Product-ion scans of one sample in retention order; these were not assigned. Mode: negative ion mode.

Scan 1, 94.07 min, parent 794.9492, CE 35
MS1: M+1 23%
peakList = [(730.942,100.0),(748.443,16.3)]

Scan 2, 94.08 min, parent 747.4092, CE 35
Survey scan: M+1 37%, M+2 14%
peakList = [(280.166,22.7),(415.235,18.1),(473.537,27.5),(509.730,23.1),(510.683,40.7),(512.297,75.3),(517.210,14.9),(602.222,16.4),(622.216,26.2),(653.208,22.0),(661.941,17.8),(663.445,19.8),(676.519,14.6),(680.240,60.8),(683.804,41.5),(685.642,34.3),(688.026,77.1),(701.786,33.0),(703.292,33.0),(704.566,59.3),(711.741,35.2),(712.810,23.1),(720.273,17.6),(728.247,15.7),(729.863,49.0),(730.769,100.0),(733.815,21.1),(744.742,32.4)]

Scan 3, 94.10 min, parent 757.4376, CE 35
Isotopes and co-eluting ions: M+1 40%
peakList = [(679.150,100.0),(709.846,3.8),(711.112,4.2)]

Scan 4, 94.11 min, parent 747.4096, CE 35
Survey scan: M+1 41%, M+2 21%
peakList = [(280.314,21.9),(430.981,22.1),(467.946,26.7),(495.543,23.2),(507.862,52.9),(510.303,30.5),(515.571,19.6),(516.659,32.6),(556.700,15.4),(561.812,18.8),(606.114,22.9),(609.872,25.8),(616.822,17.7),(647.948,16.1),(679.237,18.1),(680.360,71.3),(681.980,19.4),(686.863,62.3),(688.904,30.2),(689.682,29.7),(702.466,100.0),(703.986,53.9),(704.625,89.7),(711.682,39.9),(716.562,15.5),(729.721,87.9),(731.013,19.7),(733.671,35.4)]

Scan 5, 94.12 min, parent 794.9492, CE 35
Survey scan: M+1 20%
peakList = [(710.631,3.0),(731.008,100.0),(748.389,9.8),(749.016,2.8)]

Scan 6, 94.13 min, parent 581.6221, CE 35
peakList = [(281.143,10.2),(311.239,8.6),(319.093,10.0),(331.115,42.4),(382.002,13.4),(383.330,9.8),(431.312,9.1),(435.279,10.8),(465.778,10.3),(467.498,11.0),(492.298,8.9),(493.764,11.2),(515.980,12.5),(519.567,32.5),(521.245,27.3),(521.853,11.1),(523.484,55.2),(535.163,37.3),(537.648,57.4),(538.809,20.9),(540.921,13.9),(543.330,8.6),(545.225,36.6),(549.210,11.9),(551.359,21.2),(553.281,10.7),(563.349,100.0),(564.083,50.3)]

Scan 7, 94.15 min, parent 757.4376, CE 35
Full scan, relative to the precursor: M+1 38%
peakList = [(679.247,100.0),(709.598,2.4),(710.530,3.7)]

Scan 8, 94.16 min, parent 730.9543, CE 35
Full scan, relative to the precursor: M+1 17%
peakList = [(219.077,32.5),(269.246,18.4),(281.189,82.1),(318.943,37.0),(331.087,75.3),(356.253,31.3),(368.895,21.0),(373.117,19.2),(381.064,100.0),(414.654,15.4),(418.969,19.3),(421.313,16.3),(431.156,27.4),(448.658,17.7),(468.374,22.3),(530.826,50.1),(532.179,18.5),(572.044,25.7),(608.467,22.1),(667.222,14.3),(668.605,19.7),(670.032,17.3),(671.488,53.9),(672.563,20.8),(684.468,19.4),(687.478,26.9),(710.727,40.6),(712.615,23.3)]

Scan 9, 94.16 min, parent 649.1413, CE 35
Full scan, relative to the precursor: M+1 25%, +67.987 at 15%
peakList = [(305.353,3.1),(364.280,2.1),(457.224,2.3),(466.450,2.1),(478.978,6.6),(483.020,2.1),(495.465,4.4),(502.474,3.6),(515.256,2.2),(517.401,2.1),(543.421,2.1),(567.202,2.2),(569.231,7.5),(573.174,4.1),(587.503,4.3),(589.128,11.7),(590.706,4.4),(591.383,3.7),(595.541,2.3),(602.533,2.4),(603.545,10.4),(605.216,100.0),(629.016,5.6),(630.663,14.2),(631.493,25.2)]

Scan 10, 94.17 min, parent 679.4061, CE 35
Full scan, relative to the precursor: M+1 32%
peakList = [(211.065,43.8),(212.259,100.0),(213.091,38.2),(217.215,27.9),(253.136,30.0),(275.307,25.1),(281.157,42.4),(331.154,54.7),(369.006,24.2),(380.902,46.0),(429.475,34.2),(430.219,50.4),(431.285,82.8),(444.965,53.4),(448.183,33.8),(449.103,80.8),(529.599,33.9),(589.612,24.5),(607.039,34.4),(619.763,22.2),(623.712,21.0),(634.903,35.5),(635.785,24.6),(636.597,19.3),(637.720,40.7),(661.064,19.9),(662.513,26.4),(663.534,65.6)]

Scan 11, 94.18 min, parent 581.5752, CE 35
peakList = [(269.201,4.8),(280.967,27.0),(318.922,11.7),(367.151,6.1),(381.187,31.9),(393.413,10.3),(395.417,6.1),(427.259,5.9),(431.310,6.8),(443.260,5.0),(446.653,9.5),(461.707,5.2),(465.269,6.7),(480.012,10.4),(482.063,6.6),(491.353,8.3),(501.795,5.7),(519.601,27.1),(521.384,15.9),(523.656,13.0),(535.184,33.7),(536.060,5.6),(537.204,39.3),(537.861,5.3),(545.237,11.8),(547.457,24.7),(560.943,6.2),(563.488,100.0)]

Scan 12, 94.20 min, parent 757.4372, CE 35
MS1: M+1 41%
peakList = [(297.313,4.0),(395.183,2.6),(411.445,2.5),(449.731,3.5),(480.519,2.8),(496.891,2.7),(561.498,5.4),(572.146,2.6),(617.102,2.6),(637.584,3.9),(663.147,2.7),(679.415,19.7),(680.277,100.0),(694.988,4.4),(701.882,2.8),(702.617,4.3),(711.943,16.6),(712.690,29.8),(714.509,5.7),(740.315,3.0),(741.142,3.1)]

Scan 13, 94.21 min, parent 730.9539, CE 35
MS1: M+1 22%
peakList = [(219.079,18.8),(224.154,15.1),(233.051,10.2),(268.989,14.5),(280.978,100.0),(297.069,9.3),(298.311,9.6),(319.131,10.2),(330.974,43.2),(381.081,20.6),(382.020,11.7),(385.831,11.0),(391.461,9.9),(431.192,20.2),(465.073,14.0),(471.291,12.6),(481.083,52.0),(489.588,24.7),(531.113,29.0),(581.126,12.0),(646.803,11.3),(672.293,19.5),(688.043,10.5),(711.238,13.3),(712.612,79.8),(713.613,30.8),(714.630,14.0),(715.805,16.7)]

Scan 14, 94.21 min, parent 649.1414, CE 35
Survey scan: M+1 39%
peakList = [(183.048,6.8),(347.307,2.1),(388.410,2.3),(434.288,2.2),(475.743,2.5),(479.183,4.2),(515.594,3.1),(525.658,2.2),(545.400,5.3),(561.034,2.9),(562.728,2.7),(565.049,2.4),(573.444,2.8),(577.690,6.2),(587.674,3.6),(589.366,6.2),(591.254,5.0),(593.462,2.5),(602.494,9.5),(603.181,6.9),(603.895,6.3),(605.226,100.0),(610.511,2.3),(619.756,3.4),(620.752,2.2),(621.902,4.8),(630.606,12.9),(631.484,25.2)]

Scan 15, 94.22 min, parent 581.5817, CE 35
peakList = [(281.140,30.4),(331.130,8.6),(375.435,7.5),(381.092,23.9),(424.664,8.8),(429.144,9.3),(436.801,13.6),(439.534,7.8),(449.379,8.0),(465.340,12.5),(467.422,6.8),(474.961,7.6),(490.660,25.7),(493.352,11.4),(501.510,14.5),(507.771,15.6),(513.387,12.3),(519.573,25.8),(521.533,24.6),(522.558,11.1),(523.630,13.5),(535.160,29.1),(536.815,20.2),(537.659,33.0),(545.285,17.0),(547.855,7.9),(563.496,100.0),(564.284,19.8)]

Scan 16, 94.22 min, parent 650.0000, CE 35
peakList = [(331.209,13.5),(333.374,17.9),(385.414,13.9),(413.246,9.1),(465.432,28.7),(473.411,12.8),(479.394,30.3),(497.212,10.9),(507.591,22.8),(561.694,13.3),(566.066,11.8),(569.429,8.7),(571.371,14.9),(573.273,50.2),(575.155,12.1),(587.568,38.4),(591.711,22.7),(593.022,17.2),(593.651,12.6),(603.867,82.2),(604.867,23.1),(605.790,54.1),(606.697,58.3),(613.464,14.8),(614.505,9.7),(621.872,25.2),(631.311,100.0),(632.150,84.6)]

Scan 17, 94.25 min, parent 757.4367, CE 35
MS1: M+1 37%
peakList = [(249.240,3.2),(263.214,3.0),(279.073,3.4),(327.380,2.5),(367.052,4.0),(412.417,2.9),(426.932,3.4),(512.292,2.2),(680.142,100.0),(686.836,2.3),(696.435,4.6),(710.947,4.1),(712.095,20.6),(712.888,6.7),(721.926,2.2),(730.241,6.9),(740.202,8.7)]

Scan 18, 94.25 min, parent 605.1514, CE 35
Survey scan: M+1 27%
peakList = [(269.097,100.0),(311.174,7.4),(443.168,5.2),(455.213,3.0),(473.213,29.6),(545.231,32.1),(563.187,73.4),(587.494,7.3)]

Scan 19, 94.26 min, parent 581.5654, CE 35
peakList = [(169.050,6.9),(219.173,7.2),(225.266,8.4),(268.972,7.6),(281.074,48.4),(319.062,7.9),(331.162,12.1),(381.053,27.3),(431.207,16.0),(446.445,9.6),(453.077,7.7),(474.027,6.8),(483.512,17.8),(493.268,14.6),(497.295,8.3),(507.082,10.3),(519.430,41.5),(521.591,27.1),(523.267,42.7),(534.763,10.8),(535.532,16.9),(536.238,8.0),(537.425,53.3),(539.561,7.7),(545.417,28.8),(560.983,14.9),(563.450,100.0),(564.246,9.9)]

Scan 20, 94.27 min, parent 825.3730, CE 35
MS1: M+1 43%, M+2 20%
peakList = [(269.085,100.0),(291.251,3.1),(293.075,4.3),(311.320,4.1),(413.400,3.3),(443.126,12.8),(492.916,3.0),(494.776,3.1),(511.244,2.8),(542.872,3.6),(544.425,5.7),(545.184,30.9),(563.251,49.2),(632.621,3.9),(635.971,3.1),(673.512,3.0),(675.516,4.2),(690.645,4.1),(693.466,79.9),(729.592,3.3),(763.820,8.7),(764.583,22.8),(787.698,4.7),(788.703,5.8),(793.083,7.7),(804.945,5.4),(806.201,9.7),(807.836,2.8)]

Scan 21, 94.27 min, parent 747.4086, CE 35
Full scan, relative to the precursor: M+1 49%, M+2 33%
peakList = [(406.864,10.3),(427.363,17.1),(449.400,10.0),(475.465,14.4),(482.789,13.7),(496.432,20.7),(517.241,12.4),(521.852,11.7),(575.448,16.0),(577.284,26.5),(616.418,11.4),(651.730,14.0),(657.696,11.7),(663.043,17.9),(671.696,12.0),(679.175,13.3),(681.629,29.8),(686.674,26.6),(689.390,10.1),(695.741,9.6),(703.176,11.3),(703.997,22.7),(704.678,17.2),(705.363,39.4),(710.109,17.1),(731.424,100.0),(732.210,16.3),(734.563,9.1)]

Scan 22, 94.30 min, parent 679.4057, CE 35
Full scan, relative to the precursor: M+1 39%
peakList = [(211.177,100.0),(212.131,35.0),(249.220,85.4),(250.235,31.1),(253.077,13.1),(281.040,5.9),(331.209,5.4),(376.367,4.7),(415.173,15.0),(416.382,11.5),(429.258,57.9),(430.173,23.4),(431.090,5.1),(440.240,4.6),(443.188,4.4),(447.254,53.7),(448.192,24.1),(484.749,5.8),(485.555,8.3),(486.299,7.3),(581.739,4.3),(605.976,9.4),(620.787,5.2),(634.188,13.6),(636.305,18.8),(650.605,4.9),(661.639,35.0),(662.508,7.2)]

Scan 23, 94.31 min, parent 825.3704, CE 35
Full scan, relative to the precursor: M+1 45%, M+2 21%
peakList = [(269.104,100.0),(311.070,6.4),(392.959,3.3),(443.149,2.3),(493.272,2.1),(503.296,4.7),(544.994,9.9),(563.238,32.0),(621.643,3.5),(649.221,3.2),(675.029,4.4),(693.370,39.4),(699.653,2.0),(719.435,2.0),(761.328,3.1),(764.537,17.9),(765.463,8.5),(776.904,2.5),(778.785,2.9),(780.629,5.6),(788.744,4.6),(789.544,4.6),(793.878,2.1),(804.894,6.4)]

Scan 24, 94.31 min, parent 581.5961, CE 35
peakList = [(168.959,9.6),(280.925,7.3),(355.387,8.9),(381.242,54.3),(412.752,8.0),(429.095,18.0),(447.182,7.8),(447.815,15.8),(451.169,10.6),(463.485,10.4),(481.489,8.7),(491.658,11.6),(507.438,7.5),(509.598,15.5),(513.704,20.4),(519.533,22.4),(520.519,14.1),(521.364,29.6),(523.319,15.3),(527.555,7.8),(535.451,37.6),(537.394,50.5),(538.432,13.2),(542.263,7.8),(553.218,15.1),(561.466,37.2),(563.560,100.0),(564.462,8.9)]

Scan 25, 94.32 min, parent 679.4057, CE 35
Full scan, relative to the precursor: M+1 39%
peakList = [(211.157,100.0),(212.118,72.8),(213.192,46.3),(235.170,25.4),(249.199,82.3),(276.887,33.6),(281.152,53.1),(331.245,25.5),(369.097,24.6),(381.129,64.0),(416.661,22.2),(430.952,87.5),(445.222,18.6),(449.058,30.3),(463.435,23.2),(481.294,71.9),(485.324,24.8),(581.212,33.3),(604.818,20.7),(618.803,18.9),(621.380,40.4),(635.453,29.2),(636.676,81.4),(637.406,58.1),(645.432,25.9),(646.683,30.3),(662.734,82.1),(663.539,63.4)]

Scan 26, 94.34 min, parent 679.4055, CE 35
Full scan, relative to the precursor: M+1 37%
peakList = [(211.223,100.0),(212.140,31.2),(249.304,60.1),(250.229,36.2),(253.198,9.6),(280.999,13.4),(331.177,7.6),(339.405,4.9),(415.439,19.2),(416.670,5.7),(429.211,37.5),(430.249,28.9),(431.075,4.8),(443.414,7.9),(447.206,55.7),(448.233,33.5),(481.001,4.9),(482.274,3.5),(485.170,5.7),(486.104,5.0),(537.408,3.7),(606.092,3.3),(617.625,8.3),(619.454,3.8),(635.723,15.6),(636.413,17.7),(661.568,22.7),(662.550,14.9)]

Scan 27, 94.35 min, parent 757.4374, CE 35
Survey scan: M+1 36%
peakList = [(269.171,14.4),(279.334,8.7),(331.394,16.1),(355.353,31.6),(367.271,12.7),(401.462,15.1),(503.524,8.7),(528.278,10.2),(561.502,47.2),(568.930,9.2),(581.887,10.2),(583.448,17.6),(655.008,26.9),(667.460,16.2),(675.099,42.4),(676.141,10.7),(680.104,41.8),(680.791,19.4),(681.427,69.4),(695.015,26.7),(702.507,32.8),(703.575,8.7),(705.740,10.4),(712.832,40.9),(713.530,100.0),(715.208,44.8),(737.199,10.6),(741.384,20.6)]

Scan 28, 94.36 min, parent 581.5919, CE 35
peakList = [(243.209,5.3),(269.149,5.9),(280.903,10.7),(297.808,10.4),(323.110,5.1),(327.301,6.6),(331.089,27.5),(375.340,7.0),(381.012,21.1),(382.130,7.2),(383.310,10.2),(431.055,13.6),(436.313,4.9),(447.484,7.9),(477.398,5.9),(493.814,7.4),(497.165,9.0),(519.941,9.7),(521.357,28.5),(523.473,21.7),(535.365,32.2),(537.195,19.1),(538.434,8.1),(546.894,6.7),(547.829,5.8),(551.599,4.6),(563.392,100.0),(564.554,6.9)]

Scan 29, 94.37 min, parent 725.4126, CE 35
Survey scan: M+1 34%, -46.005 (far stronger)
peakList = [(211.101,9.3),(279.339,9.1),(351.291,12.2),(355.035,26.4),(437.423,8.2),(517.490,7.8),(555.688,8.2),(579.629,37.9),(595.225,27.4),(605.261,20.6),(614.724,9.5),(627.259,19.0),(633.237,8.0),(649.227,15.2),(652.866,11.8),(663.906,10.2),(664.600,20.0),(665.534,69.5),(667.102,26.7),(678.964,62.5),(681.416,43.8),(683.642,9.4),(685.221,15.4),(687.355,18.2),(697.381,19.9),(705.119,28.9),(706.259,30.8),(707.219,100.0)]

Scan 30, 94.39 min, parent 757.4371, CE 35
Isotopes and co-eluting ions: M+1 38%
peakList = [(277.175,7.8),(329.164,8.4),(345.177,10.0),(391.353,6.6),(431.175,7.0),(432.257,9.3),(443.674,11.5),(481.347,7.0),(484.411,25.9),(509.340,6.6),(547.074,8.9),(561.205,22.6),(567.451,17.2),(591.298,11.1),(643.472,32.7),(654.875,35.2),(679.285,19.5),(680.187,31.3),(681.203,100.0),(695.136,35.3),(712.490,9.9),(713.512,49.0),(715.960,24.2),(720.799,15.6),(723.228,14.2),(727.385,14.2),(741.319,10.5),(743.812,9.6)]

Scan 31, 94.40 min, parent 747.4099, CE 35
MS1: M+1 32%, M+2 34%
peakList = [(255.243,13.1),(280.197,48.5),(409.195,13.4),(409.997,22.6),(416.246,19.3),(418.197,26.0),(429.349,19.0),(431.080,24.9),(435.291,15.3),(485.033,12.6),(508.149,49.1),(509.498,100.0),(510.610,40.3),(511.523,33.3),(563.178,25.0),(605.472,14.8),(614.915,13.0),(647.126,16.0),(660.159,20.4),(663.342,19.1),(679.102,44.9),(685.142,13.8),(701.133,55.1),(701.899,46.7),(703.344,48.9),(713.826,19.6),(728.786,45.3),(729.696,57.1)]

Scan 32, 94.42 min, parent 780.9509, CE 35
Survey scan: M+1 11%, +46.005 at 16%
peakList = [(269.029,38.2),(280.999,19.3),(319.121,8.9),(331.007,10.2),(369.217,12.3),(381.018,31.6),(431.087,17.5),(481.273,15.8),(552.497,8.9),(576.468,13.3),(581.056,10.6),(592.535,16.9),(605.294,10.6),(616.881,11.4),(674.935,13.4),(678.575,16.2),(684.403,18.1),(693.909,11.4),(708.765,11.1),(714.845,9.8),(719.940,9.4),(721.037,13.5),(723.157,14.2),(734.283,29.7),(744.505,20.1),(751.304,8.5),(762.498,100.0),(763.694,11.3)]

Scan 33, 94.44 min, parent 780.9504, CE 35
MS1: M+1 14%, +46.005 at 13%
peakList = [(331.137,28.7),(381.215,21.0),(385.227,8.9),(405.243,21.1),(435.471,11.5),(480.912,8.1),(484.215,14.9),(518.984,20.1),(581.078,28.6),(592.732,7.4),(607.491,31.2),(671.877,10.9),(678.899,9.7),(683.444,10.5),(687.593,8.9),(695.486,10.0),(714.919,10.7),(717.214,9.2),(718.590,21.9),(720.545,8.9),(733.794,9.9),(734.401,14.7),(736.387,14.6),(737.141,16.6),(744.665,13.8),(753.514,10.2),(762.413,61.1),(763.261,100.0)]

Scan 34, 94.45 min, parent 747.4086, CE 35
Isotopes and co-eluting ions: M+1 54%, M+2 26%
peakList = [(275.807,14.1),(280.327,100.0),(282.178,18.2),(469.221,22.5),(490.252,22.6),(509.432,44.6),(510.435,95.4),(511.460,21.6),(521.001,22.6),(539.375,15.5),(545.199,24.3),(552.521,16.2),(604.948,26.0),(617.408,23.8),(642.630,14.3),(657.130,15.8),(679.358,26.4),(680.965,23.1),(689.451,18.4),(701.437,30.6),(703.413,70.2),(710.896,27.0),(711.824,15.9),(719.623,19.0),(727.107,28.6),(728.766,33.3),(729.541,77.2),(731.265,15.3)]

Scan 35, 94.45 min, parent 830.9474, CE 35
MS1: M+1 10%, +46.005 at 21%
peakList = [(281.179,100.0),(381.118,94.8),(431.145,25.5),(451.065,29.6),(464.335,23.8),(481.554,42.4),(492.446,27.9),(568.827,58.6),(577.332,42.9),(581.306,49.5),(631.004,90.7),(661.334,28.2),(696.802,48.3),(709.189,23.8),(723.173,28.2),(727.103,26.7),(734.615,26.7),(746.298,38.0),(747.250,84.1),(753.193,31.1),(760.197,52.6),(762.780,26.7),(767.367,57.6),(769.958,56.6),(771.888,41.8),(789.237,41.3),(811.067,70.0),(812.842,41.6)]

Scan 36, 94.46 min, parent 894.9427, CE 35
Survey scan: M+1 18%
peakList = [(597.996,2.3),(649.919,2.6),(676.594,3.2),(761.146,2.8),(774.701,3.4),(826.264,3.1),(831.042,100.0),(850.870,10.7),(874.788,7.9),(877.527,5.3)]

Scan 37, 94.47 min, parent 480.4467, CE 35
peakList = [(229.108,8.5),(253.990,8.3),(280.904,56.8),(323.303,15.9),(337.228,9.4),(388.479,23.0),(392.799,12.1),(393.947,25.1),(408.338,11.4),(417.285,17.4),(419.358,69.2),(421.176,12.4),(422.356,15.1),(423.943,15.3),(434.251,67.7),(435.112,27.3),(435.965,17.7),(438.300,11.8),(441.875,8.5),(444.446,13.5),(449.085,39.8),(451.231,9.4),(461.483,18.4),(462.385,100.0),(463.369,58.9),(464.364,79.9),(465.134,8.2),(476.889,9.7)]

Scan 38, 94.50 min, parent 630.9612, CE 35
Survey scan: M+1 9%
peakList = [(199.107,25.1),(219.061,17.0),(279.230,66.9),(280.973,72.8),(334.710,29.4),(379.120,17.7),(380.991,13.4),(393.262,13.2),(431.074,59.5),(448.301,11.6),(457.100,16.1),(474.274,16.0),(476.498,14.0),(479.872,11.6),(499.058,20.3),(507.266,15.6),(513.159,13.5),(528.745,15.5),(543.495,24.3),(563.183,100.0),(570.413,23.2),(573.432,16.1),(584.191,34.3),(585.025,42.4),(602.856,11.6),(611.107,51.3),(612.501,72.5),(613.282,43.2)]

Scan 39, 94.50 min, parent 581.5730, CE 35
peakList = [(169.028,5.5),(281.194,8.9),(327.235,5.2),(331.105,15.4),(351.102,10.4),(369.188,14.0),(380.937,40.4),(395.268,5.8),(410.488,5.1),(433.204,5.1),(447.121,5.4),(451.908,5.4),(465.305,5.1),(483.534,5.4),(496.108,5.9),(501.410,7.3),(519.039,6.5),(519.654,17.2),(521.100,6.9),(523.440,14.7),(533.580,4.7),(534.931,8.7),(536.114,6.4),(537.210,38.0),(547.481,11.7),(560.864,5.4),(563.480,100.0),(564.731,8.5)]

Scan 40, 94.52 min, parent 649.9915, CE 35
peakList = [(283.164,4.3),(398.333,6.5),(401.192,9.2),(407.722,8.1),(461.658,6.8),(479.375,5.6),(505.875,5.5),(515.508,4.1),(535.189,5.2),(548.491,4.3),(569.452,5.7),(573.285,9.9),(586.137,4.2),(587.485,22.9),(589.003,22.2),(591.662,10.6),(595.494,5.6),(596.275,6.0),(602.899,7.5),(604.801,11.4),(605.517,47.6),(606.291,5.1),(606.923,14.6),(611.156,4.6),(613.209,6.7),(631.431,100.0),(632.248,18.2),(632.942,6.8)]

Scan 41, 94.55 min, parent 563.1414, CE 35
peakList = [(269.133,100.0),(311.011,5.0),(413.193,2.5),(431.212,22.8),(443.072,3.1),(519.518,2.6),(545.298,4.7)]

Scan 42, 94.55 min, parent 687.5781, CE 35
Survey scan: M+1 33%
peakList = [(364.860,2.6),(449.238,3.3),(497.135,2.2),(531.539,2.7),(541.515,2.3),(555.148,19.1),(556.392,6.1),(586.095,3.0),(613.626,6.0),(617.451,2.5),(623.182,4.0),(627.253,2.2),(641.569,100.0),(643.159,12.1),(651.397,3.5),(658.817,2.3),(667.224,4.0),(669.516,7.2),(671.053,3.4)]

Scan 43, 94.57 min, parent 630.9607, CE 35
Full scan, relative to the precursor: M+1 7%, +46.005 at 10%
peakList = [(199.182,15.3),(200.202,16.1),(253.138,8.4),(269.105,13.7),(280.317,14.2),(281.064,11.5),(288.201,9.1),(319.134,18.5),(331.161,23.7),(369.063,10.8),(376.838,16.3),(381.159,16.7),(382.069,16.5),(447.819,11.6),(476.322,27.8),(477.220,15.7),(511.610,9.6),(528.257,9.0),(547.147,8.2),(563.333,100.0),(580.246,8.2),(584.430,39.0),(585.113,17.7),(587.354,26.0),(594.317,9.5),(611.156,16.3),(612.391,40.1),(613.474,11.7)]

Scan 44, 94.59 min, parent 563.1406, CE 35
peakList = [(269.150,100.0),(311.115,4.0),(413.190,2.0),(431.215,17.6),(443.203,3.5),(518.740,2.4),(527.407,2.3),(545.609,2.5)]

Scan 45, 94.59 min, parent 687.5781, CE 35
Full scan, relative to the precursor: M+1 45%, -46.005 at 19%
peakList = [(227.225,2.2),(281.192,5.6),(397.465,3.5),(497.201,2.9),(541.577,2.7),(555.215,26.1),(556.212,6.7),(583.682,3.0),(596.306,2.4),(599.651,4.1),(601.216,3.9),(604.140,3.2),(626.642,5.6),(627.639,5.7),(641.586,100.0),(642.897,13.7),(649.431,2.0),(653.475,3.0),(657.825,3.2),(666.654,5.1),(669.232,4.9),(670.989,3.6)]

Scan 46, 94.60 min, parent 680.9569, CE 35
peakList = [(211.118,100.0),(212.196,54.9),(249.217,96.4),(250.252,47.4),(253.061,6.0),(281.022,6.2),(331.142,6.3),(369.099,4.0),(387.307,4.4),(415.150,9.1),(416.282,13.7),(429.317,35.7),(430.230,42.6),(431.051,8.2),(447.181,34.8),(448.201,56.3),(485.117,6.2),(486.023,20.4),(540.353,8.3),(616.244,4.8),(634.211,3.8),(636.392,16.9),(637.178,6.5),(661.171,3.7),(662.345,23.4),(663.163,11.6),(663.856,7.3),(665.494,3.8)]

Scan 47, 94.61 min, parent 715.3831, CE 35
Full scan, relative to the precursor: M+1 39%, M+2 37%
peakList = [(279.327,4.5),(429.382,6.2),(461.470,37.3),(485.530,2.5),(669.001,5.4),(670.908,2.2),(671.628,2.7),(679.233,48.8),(683.462,3.8),(696.484,5.7),(697.409,2.0),(699.609,100.0)]

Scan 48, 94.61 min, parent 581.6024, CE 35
peakList = [(219.033,7.1),(227.062,5.9),(245.255,6.3),(281.237,8.6),(318.768,6.0),(331.096,18.3),(381.194,8.0),(437.356,5.8),(448.133,5.8),(467.474,5.8),(476.207,6.0),(477.143,9.3),(479.491,10.3),(493.162,9.9),(497.339,6.4),(499.702,6.3),(507.417,8.6),(509.263,6.1),(519.481,16.1),(521.184,15.1),(535.340,11.8),(536.239,6.1),(537.414,19.1),(538.138,7.1),(545.566,10.9),(547.351,7.3),(553.348,8.9),(563.416,100.0)]

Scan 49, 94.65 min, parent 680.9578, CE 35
peakList = [(211.207,100.0),(212.243,49.8),(234.976,5.4),(249.163,46.0),(250.225,52.5),(253.174,7.0),(254.058,5.5),(281.028,6.1),(325.072,2.9),(331.029,4.5),(381.111,4.4),(415.293,3.3),(416.403,16.3),(429.207,37.4),(430.250,33.8),(444.359,5.3),(447.175,39.0),(448.283,56.5),(485.124,6.7),(486.200,10.2),(602.456,3.5),(616.204,6.9),(634.255,4.5),(636.281,11.8),(640.757,2.6),(644.503,3.1),(662.535,15.2),(663.362,3.9)]

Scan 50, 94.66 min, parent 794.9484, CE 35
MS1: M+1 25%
peakList = [(710.317,4.2),(730.958,100.0),(748.528,14.4),(750.253,2.3),(750.921,2.7)]

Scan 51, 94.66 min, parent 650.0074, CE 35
peakList = [(225.203,7.1),(311.136,7.7),(333.023,8.0),(366.889,7.2),(369.117,12.7),(401.427,12.2),(427.308,7.8),(433.525,9.7),(521.526,10.7),(526.115,8.1),(537.579,10.3),(546.065,9.0),(561.646,7.2),(562.416,13.2),(563.951,9.0),(565.332,9.6),(573.427,19.6),(581.251,13.2),(587.156,16.0),(589.205,22.3),(591.485,37.0),(595.071,8.5),(604.392,12.8),(605.370,70.8),(606.276,30.3),(613.259,26.1),(631.575,100.0),(632.702,24.2)]

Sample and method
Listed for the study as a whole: Petroselinum crispum, blank sample
Mass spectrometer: LTQ-FT (Thermo Fisher Scientific)
Sample: treatment: greenhouse grown; organism: Petroselinum crispum; cultivar: Paramount; tissue: shoot
Project: LC-MS analysis of parsley
Repository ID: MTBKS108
